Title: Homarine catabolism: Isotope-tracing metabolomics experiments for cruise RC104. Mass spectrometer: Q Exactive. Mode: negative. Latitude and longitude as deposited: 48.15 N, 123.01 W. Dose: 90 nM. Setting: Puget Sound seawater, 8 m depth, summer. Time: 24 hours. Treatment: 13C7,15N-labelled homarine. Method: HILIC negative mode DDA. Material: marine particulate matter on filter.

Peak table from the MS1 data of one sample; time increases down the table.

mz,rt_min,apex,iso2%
121.0283,7.65,3.3e4,-
227.2011,7.65,2.0e4,-
116.8982,7.65,1.8e4,-
194.9391,7.65,1.5e4,-
150.0299,7.65,1.5e4,-
212.0182,7.68,3.6e4,-
306.0182,7.68,1.7e4,-
134.8650,7.70,2.5e4,-
107.9329,7.70,1.8e4,-
74.0235,7.70,1.7e4,-
136.8620,7.70,1.5e4,-
61.1150,7.72,8.3e4,-
87.0439,7.72,5.6e4,-
129.0311,7.74,2.9e4,-
61.0166,7.74,2.5e4,-
250.0365,7.74,1.6e4,-
111.0439,7.77,1.9e4,-
154.9464,7.77,1.7e4,-
98.9326,7.77,1.6e4,-
113.0232,7.77,1.5e4,-
159.0666,7.79,4.4e4,-
143.9146,7.79,3.2e4,-
161.0824,7.79,2.0e4,-
129.9586,7.79,1.6e4,-
138.0298,7.79,1.3e4,-
121.0283,7.81,3.0e4,-
210.0776,7.81,1.4e4,-
130.0398,7.86,7.7e4,-
129.0312,7.86,4.8e4,-
94.0286,7.86,1.7e4,-
88.0391,7.88,9.5e4,-
179.0746,7.88,2.1e4,-
134.0349,7.90,9.7e4,-
131.0352,7.90,9.3e4,-
171.0667,7.90,8.6e4,-
118.0399,7.90,8.5e4,-
136.0505,7.90,8.0e4,-
157.0510,7.90,7.4e4,-
121.0508,7.90,6.8e4,-
163.0617,7.90,6.5e4,-
